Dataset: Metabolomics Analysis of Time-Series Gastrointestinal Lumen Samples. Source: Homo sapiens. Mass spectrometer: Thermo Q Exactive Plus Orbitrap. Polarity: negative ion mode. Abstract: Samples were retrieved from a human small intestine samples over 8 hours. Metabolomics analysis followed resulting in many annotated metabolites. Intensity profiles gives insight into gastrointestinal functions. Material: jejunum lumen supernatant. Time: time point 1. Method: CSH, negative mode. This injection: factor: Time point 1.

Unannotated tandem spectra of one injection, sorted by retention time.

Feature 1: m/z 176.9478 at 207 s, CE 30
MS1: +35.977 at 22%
176.9483:193 158.9366:117 156.9415:999 94.9790:107

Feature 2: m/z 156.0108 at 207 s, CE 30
156.0108:999 92.0489:450 79.9795:34 78.9715:35

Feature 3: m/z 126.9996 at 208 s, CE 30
74.7499:999

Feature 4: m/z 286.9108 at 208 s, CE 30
232.9235:999 214.9123:69

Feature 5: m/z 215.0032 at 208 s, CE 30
196.9930:101 172.9562:189 159.0098:26 154.9457:999 149.1150:306 147.0997:143 143.9986:30 142.9957:29 138.0374:32 93.0522:61 92.0490:35

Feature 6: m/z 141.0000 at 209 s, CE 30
105.4123:977 95.7188:883 91.2518:999

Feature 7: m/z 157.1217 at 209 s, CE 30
157.1217:999 113.9245:682 98.9374:143 96.9745:67 93.0523:103 92.0485:38 75.0070:47

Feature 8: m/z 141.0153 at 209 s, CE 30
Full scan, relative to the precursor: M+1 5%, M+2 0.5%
141.0186:999 124.0691:912 104.1798:755 75.1231:754

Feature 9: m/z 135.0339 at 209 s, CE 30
112.7931:946 105.5193:999

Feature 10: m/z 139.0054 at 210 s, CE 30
139.0057:399 106.1275:56 96.9584:999 79.9874:41

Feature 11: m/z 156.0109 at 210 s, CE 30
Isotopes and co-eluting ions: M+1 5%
156.0109:999 92.0489:456 79.9795:33 78.9717:15

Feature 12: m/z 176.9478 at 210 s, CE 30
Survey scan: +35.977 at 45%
176.9483:171 158.9367:95 156.9414:999 94.9789:90

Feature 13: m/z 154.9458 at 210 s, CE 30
154.9458:999 72.9914:14

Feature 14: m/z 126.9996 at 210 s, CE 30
122.4678:999 107.2124:943 81.7186:908 76.0263:988

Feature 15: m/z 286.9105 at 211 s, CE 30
232.9235:999 214.9129:57

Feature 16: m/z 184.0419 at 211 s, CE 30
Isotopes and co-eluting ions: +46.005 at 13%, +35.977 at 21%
184.0419:999 166.0309:100 94.9788:21 76.9685:24

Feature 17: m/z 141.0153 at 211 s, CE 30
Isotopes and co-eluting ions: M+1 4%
141.0186:999 88.4931:681 86.9410:794 83.4898:750 72.7911:779

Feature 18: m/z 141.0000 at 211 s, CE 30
101.8814:819 82.9636:999

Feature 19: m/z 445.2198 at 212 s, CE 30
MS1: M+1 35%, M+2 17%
331.2661:999 313.2539:716 252.3148:683 131.0406:578 98.8715:570

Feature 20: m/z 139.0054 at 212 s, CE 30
139.0059:285 116.1220:53 96.9585:999 91.1051:47

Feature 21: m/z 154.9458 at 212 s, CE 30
154.9457:999 145.0150:8 87.0077:7 72.9915:15 72.0750:7

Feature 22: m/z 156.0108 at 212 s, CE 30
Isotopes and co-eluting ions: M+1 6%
156.0108:999 92.0489:480 79.9794:37 78.9718:38

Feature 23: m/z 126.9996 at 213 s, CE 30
122.4485:999 71.4820:928

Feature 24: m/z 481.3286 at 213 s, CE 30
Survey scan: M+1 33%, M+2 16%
391.2303:999 346.9901:612 165.1395:787 126.1185:537 81.0972:560

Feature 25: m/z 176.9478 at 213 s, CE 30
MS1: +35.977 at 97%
176.9479:183 158.9373:91 156.9414:999 94.9789:82

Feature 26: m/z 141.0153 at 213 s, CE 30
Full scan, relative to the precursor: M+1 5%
141.0179:999 113.5604:859 108.2749:990 89.9970:943 83.4079:845 78.2712:854

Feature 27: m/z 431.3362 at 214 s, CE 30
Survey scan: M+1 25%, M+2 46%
413.8318:300 412.8253:999 285.1606:292 166.3555:244 112.2965:260 74.4597:235

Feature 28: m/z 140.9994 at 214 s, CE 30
80.4809:999

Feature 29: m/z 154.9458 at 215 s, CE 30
154.9457:999 144.8653:8 125.1621:10 72.9913:31

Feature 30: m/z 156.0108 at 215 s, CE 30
156.0109:999 151.8456:9 92.0490:442 79.9792:41 78.9719:17
